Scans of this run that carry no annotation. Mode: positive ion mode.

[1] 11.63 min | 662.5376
mz 336.1425 abund 100
mz 549.2241 abund 88
mz 449.2223 abund 34
mz 550.2418 abund 21
mz 337.2011 abund 20
mz 643.3994 abund 12
mz 481.2505 abund 9
mz 411.1511 abund 8
mz 409.1746 abund 8
mz 645.4740 abund 8
mz 629.1942 abund 7
mz 644.4088 abund 7
mz 551.2488 abund 7
mz 218.2715 abund 6

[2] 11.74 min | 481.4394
mz 355.2072 abund 100
mz 356.2087 abund 24
mz 283.1524 abund 11
mz 463.2647 abund 8
mz 383.2281 abund 6
mz 465.2895 abund 6
mz 462.2216 abund 5
mz 357.1855 abund 4

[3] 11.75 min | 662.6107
mz 643.2916 abund 100
mz 622.2811 abund 76
mz 645.2679 abund 76
mz 481.2654 abund 63
mz 465.2708 abund 62
mz 336.1625 abund 59
mz 549.3220 abund 54
mz 642.3685 abund 53
mz 551.3368 abund 50
mz 495.2621 abund 46
mz 627.3636 abund 46
mz 332.1371 abund 46
mz 421.2660 abund 42
mz 466.2434 abund 37

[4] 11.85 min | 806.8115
mz 645.2408 abund 100
mz 384.1460 abund 81
mz 545.1545 abund 32
mz 646.2334 abund 28
mz 385.1664 abund 25
mz 266.0981 abund 12
mz 402.1644 abund 8
mz 546.1522 abund 8
mz 647.2508 abund 6
mz 284.1255 abund 4

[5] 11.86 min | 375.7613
mz 249.1414 abund 100
mz 251.1579 abund 54
mz 223.1707 abund 22
mz 250.1203 abund 22
mz 277.2063 abund 17
mz 235.1224 abund 13
mz 305.2031 abund 11
mz 157.0992 abund 11
mz 291.0948 abund 10
mz 209.1924 abund 9
mz 252.1406 abund 9
mz 301.0946 abund 8
mz 234.1136 abund 8
mz 339.1492 abund 7

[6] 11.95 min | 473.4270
mz 219.0363 abund 100
mz 277.1505 abund 67
mz 455.2672 abund 47
mz 437.2759 abund 45
mz 454.3406 abund 40
mz 438.3006 abund 29
mz 456.2628 abund 28
mz 220.0252 abund 17
mz 175.1127 abund 16
mz 193.1121 abund 14
mz 236.9998 abund 13
mz 308.2407 abund 13
mz 231.2088 abund 11
mz 405.3332 abund 10

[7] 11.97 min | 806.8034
mz 645.2394 abund 100
mz 384.1885 abund 79
mz 787.3111 abund 31
mz 545.1792 abund 27
mz 646.2771 abund 25
mz 385.1685 abund 22
mz 789.4434 abund 15
mz 546.2147 abund 14
mz 786.5829 abund 12
mz 386.1688 abund 10
mz 266.0884 abund 10
mz 788.2691 abund 9
mz 786.2517 abund 7
mz 501.2197 abund 6

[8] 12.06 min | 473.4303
mz 221.0538 abund 100
mz 454.3304 abund 82
mz 437.2978 abund 71
mz 455.2757 abund 55
mz 219.0068 abund 31
mz 438.2879 abund 29
mz 456.3505 abund 21
mz 453.2676 abund 20
mz 427.2393 abund 17
mz 457.2744 abund 13
mz 222.0328 abund 12
mz 317.1352 abund 10
mz 441.2716 abund 10
mz 275.1064 abund 9

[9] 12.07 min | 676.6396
mz 563.2610 abund 100
mz 350.1765 abund 67
mz 336.1639 abund 64
mz 656.4936 abund 36
mz 463.2309 abund 28
mz 549.2505 abund 20
mz 564.2587 abund 20
mz 657.5406 abund 19
mz 337.1515 abund 15
mz 351.1837 abund 12
mz 218.0506 abund 10
mz 232.1325 abund 9
mz 449.2474 abund 9
mz 464.2333 abund 8

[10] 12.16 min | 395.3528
mz 311.2068 abund 100
mz 377.2876 abund 73
mz 293.1883 abund 41
mz 251.1792 abund 32
mz 269.1537 abund 30
mz 378.3263 abund 26
mz 312.2242 abund 18
mz 376.2802 abund 17
mz 307.2274 abund 16
mz 335.1677 abund 12
mz 375.2209 abund 11
mz 294.1407 abund 10
mz 253.1589 abund 9
mz 337.2910 abund 9

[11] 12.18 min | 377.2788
mz 159.1217 abund 100
mz 171.1374 abund 94
mz 251.1657 abund 80
mz 293.1743 abund 58
mz 197.0937 abund 53
mz 157.1446 abund 42
mz 249.1446 abund 38
mz 253.2324 abund 38
mz 223.1124 abund 34
mz 183.0618 abund 28
mz 209.0624 abund 26
mz 305.2333 abund 25
mz 307.1764 abund 23
mz 211.1155 abund 22

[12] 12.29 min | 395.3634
mz 377.3214 abund 100
mz 311.2154 abund 84
mz 283.1662 abund 39
mz 376.3427 abund 39
mz 293.1978 abund 38
mz 251.2261 abund 37
mz 269.1645 abund 36
mz 375.2958 abund 32
mz 325.2652 abund 28
mz 297.2764 abund 27
mz 253.1746 abund 24
mz 228.2447 abund 21
mz 376.0884 abund 17
mz 334.3517 abund 17

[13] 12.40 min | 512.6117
mz 290.2423 abund 100
mz 494.4477 abund 38
mz 280.2250 abund 23
mz 291.2633 abund 18
mz 495.4201 abund 16
mz 272.2475 abund 11
mz 482.3635 abund 10
mz 320.2442 abund 10
mz 306.3511 abund 6
mz 281.2357 abund 6
mz 321.2423 abund 3

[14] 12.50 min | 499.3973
mz 303.2180 abund 100
mz 425.2927 abund 54
mz 304.1877 abund 23
mz 482.4669 abund 21
mz 219.0235 abund 20
mz 427.2610 abund 19
mz 426.1243 abund 18
mz 221.0924 abund 16
mz 426.3569 abund 16
mz 416.8038 abund 15
mz 445.3166 abund 12
mz 483.2629 abund 12
mz 300.2406 abund 12
mz 204.1167 abund 10

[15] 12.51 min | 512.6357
mz 290.2623 abund 100
mz 494.3072 abund 44
mz 481.2047 abund 27
mz 403.1753 abund 26
mz 470.1906 abund 23
mz 280.2908 abund 20
mz 493.2696 abund 19
mz 457.3672 abund 18
mz 272.2289 abund 17
mz 479.2990 abund 14
mz 320.2672 abund 13
mz 291.1820 abund 13
mz 495.4082 abund 12
mz 494.5829 abund 12

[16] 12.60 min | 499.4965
mz 481.2096 abund 100
mz 482.3186 abund 76
mz 463.3118 abund 52
mz 480.2701 abund 51
mz 480.4818 abund 46
mz 479.3902 abund 38
mz 303.2462 abund 37
mz 455.2527 abund 36
mz 483.2667 abund 35
mz 454.0404 abund 33
mz 436.1214 abund 30
mz 461.2946 abund 29
mz 462.3468 abund 27
mz 441.2466 abund 24

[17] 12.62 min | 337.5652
mz 224.9996 abund 100
mz 238.9902 abund 93
mz 253.0307 abund 57
mz 184.9666 abund 46
mz 188.9915 abund 37
mz 170.9632 abund 36
mz 212.9455 abund 34
mz 198.9690 abund 30
mz 227.0257 abund 26
mz 211.0200 abund 23
mz 208.9967 abund 23
mz 220.9852 abund 19
mz 236.9949 abund 17
mz 267.0262 abund 16

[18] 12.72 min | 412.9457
mz 393.2753 abund 100
mz 394.2794 abund 39
mz 287.1480 abund 21
mz 383.2759 abund 17
mz 396.4168 abund 17
mz 284.1791 abund 14
mz 395.2270 abund 14
mz 285.1932 abund 12
mz 269.1025 abund 10
mz 365.2776 abund 10
mz 283.1343 abund 9
mz 191.1638 abund 9
mz 215.2077 abund 9
mz 157.1053 abund 8

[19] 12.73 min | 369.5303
mz 327.1030 abund 100
mz 345.2232 abund 37
mz 322.1580 abund 35
mz 325.1323 abund 35
mz 329.1111 abund 30
mz 349.2576 abund 29
mz 326.0863 abund 26
mz 352.3959 abund 24
mz 351.1942 abund 20
mz 266.1779 abund 18
mz 355.6655 abund 18
mz 323.1729 abund 17
mz 141.0196 abund 16
mz 367.3470 abund 16

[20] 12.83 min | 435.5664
mz 181.0081 abund 100
mz 163.0639 abund 37
mz 125.0910 abund 28
mz 139.0993 abund 16
mz 182.0886 abund 9
mz 135.0901 abund 5
mz 164.0553 abund 3

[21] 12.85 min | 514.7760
mz 290.2251 abund 100
mz 496.4824 abund 41
mz 282.2832 abund 22
mz 291.2326 abund 18
mz 497.4727 abund 10
mz 479.2430 abund 7
mz 272.3114 abund 5
mz 336.1841 abund 5
mz 498.5505 abund 5
mz 455.3590 abund 5
mz 497.2318 abund 5
mz 495.1498 abund 4
mz 246.1287 abund 4
mz 333.1862 abund 4

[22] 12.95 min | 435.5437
mz 417.2385 abund 100
mz 181.0705 abund 58
mz 418.2672 abund 21
mz 163.0590 abund 13
mz 165.1173 abund 8
mz 399.1957 abund 8
mz 125.1123 abund 7
mz 182.1056 abund 6
mz 139.1080 abund 5
mz 237.1977 abund 5
mz 361.1871 abund 4
mz 333.2109 abund 4
mz 164.0521 abund 4
mz 395.2153 abund 3

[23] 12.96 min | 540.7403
mz 290.2268 abund 100
mz 522.4622 abund 44
mz 308.2641 abund 31
mz 523.4116 abund 21
mz 291.2304 abund 21
mz 272.1983 abund 9
mz 309.3317 abund 9
mz 320.2687 abund 8
mz 334.3043 abund 7
mz 510.4042 abund 5
mz 273.2567 abund 4
mz 332.2672 abund 4
mz 524.2804 abund 3
mz 246.1356 abund 3

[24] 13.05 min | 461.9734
mz 181.0509 abund 100
mz 443.2714 abund 53
mz 355.1632 abund 23
mz 385.2886 abund 21
mz 163.0514 abund 20
mz 444.3067 abund 13
mz 182.0529 abund 11
mz 403.2400 abund 10
mz 139.0972 abund 10
mz 425.2602 abund 10

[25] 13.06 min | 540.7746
mz 290.2275 abund 100
mz 272.2149 abund 56
mz 308.2653 abund 48
mz 522.4863 abund 47
mz 291.2283 abund 28
mz 334.3651 abund 19
mz 523.3343 abund 19
mz 320.1798 abund 16
mz 524.3250 abund 14
mz 496.2743 abund 14
mz 309.3481 abund 13
mz 279.1141 abund 12
mz 509.7425 abund 11
mz 458.2421 abund 10

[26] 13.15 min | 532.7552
mz 306.2288 abund 100
mz 307.1732 abund 28
mz 288.1948 abund 16
mz 276.2117 abund 15
mz 449.5201 abund 14
mz 514.4513 abund 13
mz 515.4485 abund 12
mz 352.2934 abund 11
mz 516.4717 abund 9
mz 277.2427 abund 8
mz 467.3583 abund 8
mz 492.0504 abund 6
mz 472.4162 abund 6
mz 502.5096 abund 6

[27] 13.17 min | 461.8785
mz 443.2728 abund 100
mz 181.0737 abund 39
mz 425.2601 abund 29
mz 444.2657 abund 22
mz 355.1678 abund 14
mz 163.0900 abund 12
mz 426.3045 abund 9
mz 165.0487 abund 6
mz 182.1299 abund 6
mz 403.2185 abund 5
mz 385.2521 abund 4
mz 445.2981 abund 3
mz 399.3544 abund 3
mz 388.2638 abund 3

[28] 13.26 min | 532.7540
mz 306.2346 abund 100
mz 514.4445 abund 36
mz 276.2117 abund 23
mz 515.3368 abund 20
mz 288.2545 abund 18
mz 307.2399 abund 16
mz 449.3046 abund 13
mz 467.3514 abund 11
mz 457.4198 abund 9
mz 352.2691 abund 9
mz 450.3356 abund 8
mz 468.3333 abund 7
mz 289.0543 abund 6
mz 501.2252 abund 6

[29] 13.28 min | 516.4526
mz 290.2321 abund 100
mz 498.4851 abund 34
mz 284.3286 abund 22
mz 291.2421 abund 20
mz 272.2258 abund 12
mz 395.2849 abund 10
mz 499.4664 abund 10
mz 320.2570 abund 7
mz 310.2730 abund 5
mz 486.4526 abund 4
mz 285.3195 abund 4
mz 292.1739 abund 3

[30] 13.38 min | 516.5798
mz 290.2221 abund 100
mz 498.4312 abund 54
mz 284.3022 abund 26
mz 291.1598 abund 24
mz 320.2544 abund 19
mz 499.5266 abund 17
mz 272.2429 abund 15
mz 435.3564 abund 14
mz 285.2947 abund 9
mz 310.2281 abund 9
mz 436.3302 abund 7
mz 486.3897 abund 6
mz 240.2999 abund 6
mz 292.3207 abund 5

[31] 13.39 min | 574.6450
mz 348.2498 abund 100
mz 493.2115 abund 59
mz 556.4608 abund 53
mz 449.3557 abund 48
mz 496.3950 abund 39
mz 557.3337 abund 34
mz 514.4722 abund 31
mz 394.3011 abund 30
mz 537.2769 abund 24
mz 379.2842 abund 22
mz 288.1518 abund 20
mz 393.2086 abund 19
mz 395.3087 abund 17
mz 555.3303 abund 16

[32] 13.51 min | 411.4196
mz 393.2636 abund 100
mz 190.0796 abund 100
mz 283.1464 abund 91
mz 287.1891 abund 77
mz 394.2794 abund 64
mz 285.1512 abund 63
mz 341.1602 abund 61
mz 162.0391 abund 45
mz 284.2255 abund 39
mz 213.1269 abund 36
mz 191.1059 abund 34
mz 375.1706 abund 31
mz 267.0779 abund 31
mz 289.1080 abund 30

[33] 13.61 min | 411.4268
mz 283.1783 abund 100
mz 393.2708 abund 76
mz 190.0639 abund 75
mz 353.2704 abund 65
mz 162.0740 abund 40
mz 285.2189 abund 39
mz 284.1650 abund 36
mz 269.1513 abund 33
mz 287.1645 abund 28
mz 191.0424 abund 24
mz 288.9419 abund 23
mz 394.2727 abund 22
mz 267.1274 abund 21
mz 375.3060 abund 20

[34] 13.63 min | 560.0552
mz 306.2733 abund 100
mz 379.2716 abund 90
mz 281.2507 abund 72
mz 542.3711 abund 41
mz 439.2562 abund 39
mz 513.2114 abund 34
mz 495.0815 abund 28
mz 496.4651 abund 27
mz 282.2784 abund 24
mz 380.2764 abund 24
mz 479.3186 abund 24
mz 507.1193 abund 23
mz 288.1703 abund 22
mz 540.3860 abund 20

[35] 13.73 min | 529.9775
mz 485.3966 abund 100
mz 349.1469 abund 79
mz 510.3087 abund 68
mz 305.0528 abund 65
mz 346.1123 abund 57
mz 251.2428 abund 51
mz 494.9935 abund 50
mz 514.4596 abund 48
mz 511.4014 abund 47
mz 300.3359 abund 42
mz 418.0536 abund 36
mz 456.8341 abund 35
mz 249.0219 abund 35
mz 520.8027 abund 31

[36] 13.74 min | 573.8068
mz 556.4578 abund 100
mz 439.3080 abund 65
mz 555.2996 abund 55
mz 492.3270 abund 50
mz 545.3611 abund 49
mz 511.4092 abund 49
mz 557.3385 abund 45
mz 431.2176 abund 44
mz 537.4280 abund 41
mz 519.2249 abund 41
mz 376.1898 abund 39
mz 341.8346 abund 36
mz 555.6803 abund 35
mz 547.4595 abund 34

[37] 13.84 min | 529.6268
mz 270.2595 abund 100
mz 271.2412 abund 97
mz 272.2808 abund 28
mz 301.3272 abund 21
mz 350.3514 abund 21
mz 509.4872 abund 19
mz 483.3237 abund 17
mz 511.4500 abund 14
mz 300.3041 abund 12
mz 283.3001 abund 11
mz 510.5521 abund 9
mz 302.2712 abund 9
mz 525.4065 abund 9
mz 282.2192 abund 8

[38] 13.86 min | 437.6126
mz 181.0592 abund 100
mz 163.0715 abund 88
mz 239.2043 abund 28
mz 419.2687 abund 20
mz 182.0460 abund 7
mz 139.0101 abund 7
mz 164.0401 abund 6
mz 420.2724 abund 4
mz 135.1129 abund 3

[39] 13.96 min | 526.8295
mz 270.2687 abund 100
mz 300.2243 abund 20
mz 271.2519 abund 18
mz 282.2999 abund 8
mz 508.4524 abund 8
mz 509.5089 abund 3

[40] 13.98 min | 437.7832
mz 198.0258 abund 100
mz 421.2929 abund 77
mz 181.0727 abund 75
mz 163.0792 abund 74
mz 215.1692 abund 46
mz 216.0030 abund 44
mz 419.2719 abund 33
mz 261.1103 abund 18
mz 392.3286 abund 15
mz 145.1265 abund 14
mz 182.0840 abund 13
mz 233.0766 abund 13
mz 139.1417 abund 12
mz 239.1562 abund 12

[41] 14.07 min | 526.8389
mz 270.2755 abund 100
mz 271.2808 abund 16
mz 300.2476 abund 16
mz 508.5069 abund 9
mz 282.2580 abund 8
mz 509.4468 abund 5
mz 301.2530 abund 4
mz 283.2530 abund 4

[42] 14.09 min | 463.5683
mz 181.0576 abund 100
mz 445.3113 abund 38
mz 163.1057 abund 30
mz 139.1049 abund 14
mz 446.3176 abund 9
mz 427.2971 abund 8
mz 182.0247 abund 8
mz 208.1184 abund 5
mz 319.2632 abund 5
mz 164.0437 abund 4
mz 337.1378 abund 4
mz 444.7625 abund 4
mz 419.1537 abund 4
mz 437.4204 abund 3

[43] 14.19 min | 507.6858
mz 195.0741 abund 100
mz 251.0435 abund 51
mz 196.0636 abund 12
mz 313.2163 abund 9
mz 284.3001 abund 8
mz 251.9846 abund 8
mz 489.3787 abund 6
mz 314.2228 abund 6
mz 462.3618 abund 6
mz 461.1794 abund 6
mz 270.2959 abund 6
mz 210.0843 abund 5
mz 328.1338 abund 5
mz 447.2857 abund 5

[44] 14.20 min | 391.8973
mz 148.9990 abund 100
mz 279.0684 abund 41
mz 268.1280 abund 32
mz 167.0117 abund 24
mz 309.1445 abund 13
mz 269.1628 abund 12
mz 375.2681 abund 11
mz 267.1971 abund 11
mz 335.1498 abund 10
mz 150.0017 abund 10
mz 291.1354 abund 8
mz 113.1128 abund 5
mz 281.1925 abund 5
mz 260.1700 abund 5

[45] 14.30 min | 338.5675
mz 321.2759 abund 100
mz 303.3084 abund 99
mz 322.3186 abund 25
mz 304.3173 abund 21
mz 149.1596 abund 11
mz 135.1435 abund 10
mz 268.2640 abund 8
mz 254.2655 abund 8
mz 163.1152 abund 7
mz 205.1402 abund 7
mz 240.1962 abund 7
mz 191.1847 abund 7
mz 177.1232 abund 7
mz 207.2261 abund 6

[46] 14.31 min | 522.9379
mz 298.3224 abund 100
mz 270.3230 abund 84
mz 299.3531 abund 22
mz 271.2830 abund 16
mz 296.3534 abund 5

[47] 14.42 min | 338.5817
mz 303.2652 abund 100
mz 321.3037 abund 91
mz 304.2545 abund 15
mz 322.3095 abund 14
mz 135.1550 abund 14
mz 149.1163 abund 10
mz 219.2570 abund 8
mz 163.1332 abund 8
mz 125.1530 abund 7
mz 240.2461 abund 7
mz 205.1798 abund 7
mz 177.1470 abund 6
mz 254.2642 abund 6
mz 107.0971 abund 6

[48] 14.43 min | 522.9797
mz 298.3515 abund 100
mz 270.3239 abund 99
mz 299.3392 abund 28
mz 271.2856 abund 21
mz 255.0951 abund 13
mz 283.1895 abund 12
mz 465.3947 abund 10
mz 505.3858 abund 8
mz 268.2950 abund 7
mz 503.2195 abund 6
mz 296.2984 abund 6
mz 488.3833 abund 5
mz 407.3267 abund 5
mz 151.0281 abund 5

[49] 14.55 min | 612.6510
mz 594.4208 abund 100
mz 595.4188 abund 49
mz 386.3203 abund 42
mz 448.3223 abund 31
mz 382.3144 abund 30
mz 576.4526 abund 23
mz 336.3375 abund 17
mz 584.4377 abund 17
mz 582.4016 abund 16
mz 412.2888 abund 15
mz 430.2783 abund 14
mz 566.4298 abund 12
mz 564.4606 abund 11
mz 376.4352 abund 11

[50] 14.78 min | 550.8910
mz 535.3675 abund 100
mz 298.3311 abund 82
mz 299.2716 abund 12
mz 489.4478 abund 10
mz 463.3976 abund 9
mz 491.2478 abund 6
mz 370.2932 abund 5
mz 531.3656 abund 5
mz 177.1268 abund 5
mz 438.3927 abund 4
mz 505.1970 abund 4
mz 504.2719 abund 4
mz 393.2166 abund 4
mz 493.1872 abund 4

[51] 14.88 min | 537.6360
mz 255.1385 abund 100
mz 197.0753 abund 16
mz 256.1471 abund 11
mz 213.1112 abund 10
mz 491.3483 abund 3

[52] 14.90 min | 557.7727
mz 538.3964 abund 100
mz 332.2171 abund 53
mz 498.4759 abund 46
mz 540.4119 abund 40
mz 272.2066 abund 35
mz 300.2839 abund 31
mz 371.1729 abund 28
mz 497.3725 abund 26
mz 513.4058 abund 26
mz 539.4403 abund 26
mz 496.3171 abund 21
mz 521.4013 abund 17
mz 520.3037 abund 16
mz 378.3517 abund 16

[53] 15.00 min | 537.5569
mz 255.1289 abund 100
mz 197.0806 abund 15
mz 256.1829 abund 11
mz 213.0721 abund 9
mz 497.2756 abund 4
mz 501.3679 abund 3

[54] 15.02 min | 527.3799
mz 255.1048 abund 100
mz 491.3186 abund 46
mz 525.4108 abund 31
mz 327.1501 abund 23
mz 270.2415 abund 20
mz 508.5037 abund 18
mz 213.1155 abund 15
mz 256.1311 abund 14
mz 197.0513 abund 14
mz 483.3339 abund 12
mz 509.3323 abund 12
mz 328.1019 abund 12
mz 492.4140 abund 11
mz 469.3238 abund 9

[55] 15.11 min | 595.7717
mz 313.1480 abund 100
mz 271.1429 abund 22
mz 255.1060 abund 21
mz 314.1300 abund 13
mz 213.0296 abund 4

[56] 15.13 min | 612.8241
mz 594.4354 abund 100
mz 382.3372 abund 66
mz 595.4768 abund 48
mz 576.5422 abund 36
mz 546.5038 abund 31
mz 386.3188 abund 30
mz 596.4687 abund 29
mz 336.3196 abund 27
mz 420.3707 abund 19
mz 584.4726 abund 18
mz 448.3360 abund 18
mz 383.2469 abund 18
mz 577.4576 abund 17
mz 430.2857 abund 16

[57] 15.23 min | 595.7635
mz 313.1553 abund 100
mz 255.1279 abund 26
mz 271.1091 abund 21
mz 314.1766 abund 16
mz 256.1359 abund 4

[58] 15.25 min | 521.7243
mz 461.3279 abund 100
mz 340.2748 abund 60
mz 239.1003 abund 50
mz 462.3184 abund 26
mz 463.3362 abund 9
mz 341.3217 abund 9
mz 504.4559 abund 7
mz 240.1111 abund 7
mz 503.3373 abund 6
mz 270.2676 abund 6
mz 276.1243 abund 6
mz 264.1476 abund 6
mz 512.2170 abund 5
mz 277.2485 abund 5

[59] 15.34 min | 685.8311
mz 515.3334 abund 100
mz 366.3097 abund 75
mz 653.3249 abund 36
mz 625.4041 abund 29
mz 672.6785 abund 28
mz 651.3347 abund 25
mz 598.3343 abund 23
mz 573.3666 abund 22
mz 368.1783 abund 20
mz 339.2417 abund 19
mz 683.3967 abund 19
mz 627.0844 abund 18
mz 300.0943 abund 17
mz 405.2883 abund 17

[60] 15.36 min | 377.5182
mz 293.1851 abund 100
mz 251.1727 abund 37
mz 294.2031 abund 22
mz 283.1977 abund 20
mz 307.2100 abund 20
mz 253.1430 abund 18
mz 297.2182 abund 14
mz 252.1646 abund 13
mz 183.1471 abund 11
mz 269.2240 abund 10
mz 237.1386 abund 8
mz 227.1634 abund 7
mz 213.1794 abund 7
mz 225.1609 abund 7

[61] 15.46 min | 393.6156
mz 268.1574 abund 100
mz 269.1472 abund 39
mz 267.1569 abund 18
mz 335.2807 abund 15
mz 199.0901 abund 8
mz 211.0810 abund 8
mz 251.1316 abund 8
mz 309.1997 abund 6
mz 270.1772 abund 5
mz 265.1891 abund 5
mz 213.1276 abund 4
mz 249.1349 abund 4
mz 336.3026 abund 4
mz 227.2116 abund 4

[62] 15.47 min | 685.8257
mz 405.2340 abund 100
mz 515.2640 abund 94
mz 549.4282 abund 76
mz 523.1159 abund 64
mz 666.6780 abund 53
mz 665.9282 abund 46
mz 645.5532 abund 37
mz 580.4591 abund 37
mz 640.2754 abund 36
mz 428.9334 abund 34
mz 667.3068 abund 31
mz 624.3656 abund 31
mz 643.3350 abund 30
mz 551.3703 abund 30

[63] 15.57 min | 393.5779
mz 268.1501 abund 100
mz 269.1558 abund 34
mz 267.1402 abund 23
mz 335.2345 abund 15
mz 199.1386 abund 9
mz 251.1210 abund 8
mz 211.1349 abund 8
mz 309.1501 abund 7
mz 375.2799 abund 6
mz 270.1736 abund 4
mz 265.1630 abund 4
mz 323.2029 abund 4
mz 213.1072 abund 4
mz 225.1196 abund 4

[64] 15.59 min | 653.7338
mz 371.2213 abund 100
mz 313.1827 abund 37
mz 329.2054 abund 22
mz 372.2131 abund 17
mz 271.1191 abund 11
mz 317.1962 abund 7
mz 314.1868 abund 5
mz 373.1419 abund 4

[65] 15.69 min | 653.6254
mz 371.2114 abund 100
mz 313.1408 abund 31
mz 329.1438 abund 28
mz 372.2202 abund 17
mz 634.3183 abund 9
mz 317.2035 abund 7
mz 271.0974 abund 7
mz 314.1525 abund 5
mz 330.1795 abund 4
mz 651.4841 abund 4
mz 373.2228 abund 3

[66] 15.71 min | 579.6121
mz 519.3950 abund 100
mz 297.1477 abund 40
mz 520.4117 abund 28
mz 461.3325 abund 16
mz 237.1585 abund 9
mz 561.4189 abund 9
mz 521.3641 abund 9
mz 462.3637 abund 8
mz 324.3516 abund 8
mz 356.2959 abund 8
mz 239.2328 abund 7
mz 467.3473 abund 7
mz 570.2668 abund 6
mz 547.2501 abund 6

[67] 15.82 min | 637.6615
mz 577.4177 abund 100
mz 355.1796 abund 43
mz 578.3417 abund 26
mz 519.3905 abund 22
mz 297.1696 abund 14
mz 295.1649 abund 11
mz 579.4356 abund 9
mz 520.4270 abund 7
mz 356.1973 abund 6
mz 255.0788 abund 5
mz 313.2013 abund 4
mz 237.1955 abund 4
mz 535.3823 abund 4
mz 536.3677 abund 3

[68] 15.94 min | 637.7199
mz 577.4005 abund 100
mz 355.1808 abund 44
mz 578.3918 abund 25
mz 519.3860 abund 19
mz 356.1960 abund 12
mz 295.1894 abund 11
mz 297.1921 abund 10
mz 579.3706 abund 8
mz 237.1859 abund 6
mz 520.3345 abund 5
mz 313.1505 abund 4
mz 535.3976 abund 3

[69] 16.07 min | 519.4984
mz 477.3600 abund 100
mz 237.1261 abund 41
mz 517.3265 abund 23
mz 478.3699 abund 17
mz 349.3582 abund 9
mz 473.1340 abund 9
mz 330.7947 abund 6
mz 501.4783 abund 6
mz 475.1187 abund 6
mz 500.4774 abund 5
mz 238.1663 abund 5
mz 377.2045 abund 5
mz 460.1375 abund 5
mz 502.5059 abund 5

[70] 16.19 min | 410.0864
mz 283.1436 abund 100
mz 190.0581 abund 54
mz 162.0650 abund 28
mz 284.1476 abund 24
mz 134.0882 abund 17
mz 322.2382 abund 17
mz 288.9453 abund 16
mz 336.2250 abund 11
mz 337.2247 abund 10
mz 323.2478 abund 7
mz 289.1788 abund 7
mz 408.3954 abund 5
mz 191.0442 abund 5
mz 364.0732 abund 3

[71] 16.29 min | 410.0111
mz 283.1471 abund 100
mz 190.0359 abund 66
mz 162.0923 abund 33
mz 289.0496 abund 23
mz 284.1432 abund 21
mz 322.2213 abund 20
mz 134.0938 abund 14
mz 336.2658 abund 13
mz 323.2172 abund 9
mz 337.2495 abund 6
mz 148.0694 abund 6
mz 191.0406 abund 5
mz 163.1082 abund 4
mz 363.2443 abund 4

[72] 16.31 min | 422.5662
mz 336.2525 abund 100
mz 134.1161 abund 46
mz 337.2585 abund 35
mz 260.2380 abund 19
mz 148.0791 abund 17
mz 296.2042 abund 17
mz 274.2467 abund 14
mz 350.3028 abund 12
mz 338.3009 abund 11
mz 195.1140 abund 10
mz 322.2393 abund 10
mz 351.2504 abund 8
mz 135.1154 abund 8
mz 196.0840 abund 7

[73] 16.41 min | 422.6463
mz 336.2402 abund 100
mz 134.1158 abund 48
mz 337.2350 abund 39
mz 148.0636 abund 13
mz 338.2484 abund 12
mz 195.1017 abund 11
mz 350.2709 abund 10
mz 135.0841 abund 8
mz 274.2429 abund 7
mz 322.2821 abund 7
mz 351.2390 abund 6
mz 296.2042 abund 6
mz 180.0640 abund 5
mz 288.3422 abund 4

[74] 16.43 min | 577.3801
mz 535.3877 abund 100
mz 575.3613 abund 88
mz 295.1722 abund 45
mz 536.3582 abund 36
mz 253.1329 abund 17
mz 515.4494 abund 12
mz 537.3257 abund 10
mz 237.1084 abund 9
mz 393.1870 abund 8
mz 296.1220 abund 8
mz 394.1949 abund 7
mz 319.1692 abund 5
mz 470.8656 abund 4
mz 559.1729 abund 4

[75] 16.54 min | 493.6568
mz 381.2307 abund 100
mz 382.1546 abund 23
mz 269.1172 abund 18
mz 447.2988 abund 11
mz 462.3585 abund 10
mz 471.2780 abund 10
mz 476.4673 abund 9
mz 474.4344 abund 8
mz 475.4102 abund 8
mz 270.2576 abund 8
mz 448.1969 abund 7
mz 383.3104 abund 6
mz 447.0455 abund 6
mz 425.1972 abund 6

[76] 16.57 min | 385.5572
mz 367.3072 abund 100
mz 324.3111 abund 27
mz 284.2099 abund 15
mz 217.1182 abund 15
mz 300.2589 abund 10
mz 255.1492 abund 10
mz 339.2056 abund 9
mz 229.1866 abund 8
mz 297.0604 abund 8
mz 187.0982 abund 8
mz 109.1094 abund 7
mz 272.1466 abund 7
mz 368.3763 abund 7
mz 343.0687 abund 7

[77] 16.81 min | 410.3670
mz 283.1562 abund 100
mz 190.0413 abund 51
mz 162.0628 abund 32
mz 289.0999 abund 22
mz 284.1506 abund 15
mz 134.1076 abund 7
mz 191.0406 abund 7
mz 363.1785 abund 3

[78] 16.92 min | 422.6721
mz 336.2551 abund 100
mz 337.2562 abund 25
mz 350.3004 abund 12
mz 322.2308 abund 10
mz 148.0909 abund 9
mz 351.2584 abund 8
mz 134.1250 abund 7
mz 338.2575 abund 5
mz 323.2703 abund 3

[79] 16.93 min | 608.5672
mz 590.4950 abund 100
mz 355.0780 abund 66
mz 606.4100 abund 56
mz 354.4301 abund 55
mz 315.0532 abund 53
mz 283.0533 abund 48
mz 600.8044 abund 48
mz 552.2177 abund 45
mz 592.5585 abund 45
mz 284.7989 abund 40
mz 351.2083 abund 34
mz 438.1783 abund 32
mz 577.2147 abund 31
mz 563.1156 abund 29

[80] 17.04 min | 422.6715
mz 336.2539 abund 100
mz 337.2284 abund 26
mz 350.2506 abund 12
mz 322.2274 abund 11
mz 148.1117 abund 8
mz 134.1370 abund 7
mz 351.2878 abund 6
mz 195.0658 abund 6
mz 338.2321 abund 4
mz 364.2292 abund 3
mz 377.2449 abund 3

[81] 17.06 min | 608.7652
mz 355.0386 abund 100
mz 528.3604 abund 40
mz 591.2689 abund 36
mz 572.4172 abund 29
mz 571.3354 abund 24
mz 353.2852 abund 24
mz 591.5828 abund 23
mz 373.4212 abund 22
mz 563.2303 abund 22
mz 597.8108 abund 21
mz 268.9063 abund 20
mz 590.4276 abund 19
mz 573.3254 abund 17
mz 337.1136 abund 17

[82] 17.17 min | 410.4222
mz 283.1301 abund 100
mz 190.0454 abund 74
mz 162.1129 abund 35
mz 289.0981 abund 23
mz 284.1258 abund 22
mz 134.1089 abund 9
mz 191.0533 abund 7
mz 363.2646 abund 6
mz 288.2512 abund 4
mz 391.3029 abund 4
mz 163.0877 abund 4
mz 289.9139 abund 4
mz 393.2732 abund 3

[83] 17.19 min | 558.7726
mz 498.4747 abund 100
mz 332.2334 abund 92
mz 539.4952 abund 81
mz 272.2305 abund 66
mz 326.3113 abund 49
mz 499.4978 abund 37
mz 540.4380 abund 29
mz 538.5071 abund 28
mz 333.2424 abund 26
mz 480.4206 abund 14
mz 500.4729 abund 13
mz 327.3354 abund 11
mz 273.2782 abund 9
mz 521.4852 abund 8

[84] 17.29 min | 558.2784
mz 538.5284 abund 100
mz 539.4866 abund 36
mz 498.5003 abund 19
mz 332.2205 abund 18
mz 540.4998 abund 11
mz 326.3153 abund 10
mz 272.2566 abund 9
mz 520.4648 abund 8
mz 499.4341 abund 5
mz 282.2368 abund 4
mz 521.4591 abund 4
mz 480.4410 abund 3
mz 273.1657 abund 3

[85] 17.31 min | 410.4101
mz 283.1440 abund 100
mz 190.0615 abund 56
mz 162.0714 abund 32
mz 289.0898 abund 20
mz 284.1710 abund 18
mz 134.1045 abund 8
mz 191.0380 abund 6

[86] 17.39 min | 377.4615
mz 293.1937 abund 100
mz 251.1483 abund 47
mz 253.1643 abund 25
mz 307.2003 abund 20
mz 294.1870 abund 16
mz 283.2203 abund 15
mz 183.1334 abund 12
mz 297.2133 abund 11
mz 213.1469 abund 10
mz 252.1775 abund 10
mz 209.1085 abund 8
mz 269.2158 abund 7
mz 279.1922 abund 7
mz 225.1581 abund 7

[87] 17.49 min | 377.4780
mz 293.1725 abund 100
mz 251.1412 abund 36
mz 253.1712 abund 19
mz 297.1989 abund 16
mz 307.1712 abund 15
mz 283.2027 abund 14
mz 294.1773 abund 14
mz 269.2199 abund 12
mz 213.1179 abund 11
mz 252.0925 abund 10
mz 195.0847 abund 10
mz 225.1167 abund 9
mz 209.1154 abund 7
mz 183.0775 abund 7

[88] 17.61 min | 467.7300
mz 337.1721 abund 100
mz 335.0882 abund 72
mz 326.2220 abund 59
mz 432.7859 abund 58
mz 327.2407 abund 51
mz 338.1770 abund 50
mz 299.2333 abund 49
mz 328.1731 abund 42
mz 339.1418 abund 41
mz 446.3164 abund 37
mz 432.2451 abund 36
mz 333.1393 abund 36
mz 433.2626 abund 35
mz 425.2884 abund 34

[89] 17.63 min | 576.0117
mz 461.2916 abund 100
mz 393.1680 abund 92
mz 326.2696 abund 84
mz 340.1389 abund 66
mz 558.2492 abund 65
mz 263.2550 abund 63
mz 534.2773 abund 45
mz 265.1989 abund 43
mz 570.2059 abund 43
mz 413.2998 abund 42
mz 450.5405 abund 39
mz 313.1954 abund 39
mz 405.1387 abund 39
mz 533.3040 abund 38

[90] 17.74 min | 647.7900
mz 441.2525 abund 100
mz 591.3036 abund 53
mz 385.2234 abund 41
mz 442.2811 abund 27
mz 592.3304 abund 20
mz 329.1826 abund 16
mz 291.0701 abund 14
mz 347.1552 abund 13
mz 235.0307 abund 11
mz 330.2172 abund 7
mz 535.3036 abund 6
mz 273.0634 abund 6
mz 386.2212 abund 6
mz 593.3683 abund 5

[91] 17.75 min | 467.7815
mz 337.1472 abund 100
mz 425.2286 abund 74
mz 433.2455 abund 72
mz 339.1721 abund 61
mz 419.2762 abund 52
mz 335.0925 abund 52
mz 327.1787 abund 46
mz 432.2393 abund 45
mz 425.7729 abund 39
mz 338.1628 abund 37
mz 420.2421 abund 33
mz 411.2566 abund 32
mz 412.2155 abund 31
mz 341.1738 abund 29

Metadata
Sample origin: Fungi
Acquired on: amaZon X
Preparation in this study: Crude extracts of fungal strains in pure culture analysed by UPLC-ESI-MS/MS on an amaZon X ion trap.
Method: UPLC-ESI-MS/MS, amaZon X
Setting: root endosphere isolate
Material: crude extract of pure fungal culture
Dataset: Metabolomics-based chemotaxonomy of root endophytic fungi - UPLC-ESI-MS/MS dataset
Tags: Endophytes, Fungi
MassIVE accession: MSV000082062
